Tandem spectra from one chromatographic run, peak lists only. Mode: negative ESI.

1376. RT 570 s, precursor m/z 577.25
[126.90, 999]

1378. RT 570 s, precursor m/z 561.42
[126.91, 999]
[227.20, 195]
[239.20, 229]
[240.21, 224]
[241.22, 241]
[255.23, 485]
[319.20, 439]
[320.20, 154]
[333.21, 386]
[559.40, 340]
[561.42, 845]

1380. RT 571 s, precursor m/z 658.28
[126.91, 999]

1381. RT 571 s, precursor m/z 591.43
[126.90, 999]
[161.10, 33]
[216.83, 36]
[241.22, 74]
[257.21, 195]
[258.22, 44]
[331.19, 35]
[349.21, 187]
[350.20, 41]
[350.21, 41]
[533.35, 35]
[591.43, 597]

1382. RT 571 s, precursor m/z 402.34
[307.26, 999]

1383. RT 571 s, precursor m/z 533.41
[126.90, 149]
[213.18, 82]
[214.19, 56]
[387.26, 34]
[473.39, 999]
[474.36, 50]
[474.39, 500]
[475.37, 53]
[475.39, 64]
[533.35, 83]
[533.42, 101]

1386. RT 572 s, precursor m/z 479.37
[126.90, 999]

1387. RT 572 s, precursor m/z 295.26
[103.00, 39]
[295.26, 999]

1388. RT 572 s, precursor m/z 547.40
[126.91, 93]
[175.12, 100]
[213.19, 853]
[227.20, 892]
[228.21, 88]
[241.22, 97]
[306.18, 66]
[319.19, 150]
[320.20, 66]
[326.26, 86]
[333.21, 300]
[334.21, 86]
[489.34, 68]
[547.40, 999]

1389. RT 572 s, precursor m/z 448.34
[126.90, 669]
[299.02, 400]
[363.18, 999]
[364.19, 692]
[365.18, 292]
[433.26, 838]

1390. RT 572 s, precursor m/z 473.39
[126.91, 158]
[473.38, 999]

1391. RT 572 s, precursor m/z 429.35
[365.16, 999]

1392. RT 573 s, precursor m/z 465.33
[389.26, 71]
[405.29, 45]
[407.27, 999]
[408.27, 183]
[465.32, 54]

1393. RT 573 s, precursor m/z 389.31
[329.29, 999]

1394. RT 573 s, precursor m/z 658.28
[125.06, 31]
[126.91, 999]

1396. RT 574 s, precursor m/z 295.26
[295.24, 18]
[295.26, 999]

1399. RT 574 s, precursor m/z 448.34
[126.91, 120]
[151.92, 120]
[363.18, 999]
[420.07, 157]
[433.27, 253]
[434.26, 145]

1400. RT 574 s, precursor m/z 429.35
[298.27, 471]
[365.16, 999]

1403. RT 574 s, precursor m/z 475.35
[276.08, 435]
[473.38, 999]
[475.39, 787]

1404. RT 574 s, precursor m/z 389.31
[295.26, 999]

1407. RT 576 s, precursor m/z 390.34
[295.26, 999]
[329.30, 209]
[333.32, 256]

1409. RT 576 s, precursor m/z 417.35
[275.50, 999]
[417.34, 958]

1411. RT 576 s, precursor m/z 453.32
[389.26, 384]
[390.26, 183]
[407.26, 999]
[408.26, 219]

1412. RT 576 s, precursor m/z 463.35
[158.07, 258]
[363.33, 999]
[405.27, 236]
[416.27, 210]

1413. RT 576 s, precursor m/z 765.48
[126.91, 81]
[765.42, 15]
[765.48, 999]
[765.53, 14]

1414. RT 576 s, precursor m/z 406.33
[157.12, 138]
[389.26, 999]
[390.26, 205]

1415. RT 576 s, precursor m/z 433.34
[346.31, 999]
[347.32, 279]

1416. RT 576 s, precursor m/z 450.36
[363.18, 999]
[364.18, 248]
[405.28, 197]
[433.26, 768]
[434.27, 260]

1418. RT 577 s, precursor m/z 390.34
[295.24, 972]
[295.26, 999]
[309.21, 675]
[329.28, 783]
[329.29, 648]
[356.20, 486]
[364.33, 675]

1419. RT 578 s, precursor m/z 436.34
[112.04, 999]

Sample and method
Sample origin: Asparagopsis taxiformis
Instrument: Bruker timsTOF
Preparation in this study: Freeze-dried biomass extracted with DCM:MeOH 2:1, fractionated by VLC (B', D', F', H', I'); Kinetex C18 reversed phase, water/acetonitrile with formic acid gradient, timsTOF Pro 2, negative ESI, DDA.
Material: gametophyte thalli
Time: Summer
Sampling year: 2023
Run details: sample source: sample; chromatography: Reversed phase; Phenomenex Kinetex C18 (50 x 2.1mm,1.7um)
Title: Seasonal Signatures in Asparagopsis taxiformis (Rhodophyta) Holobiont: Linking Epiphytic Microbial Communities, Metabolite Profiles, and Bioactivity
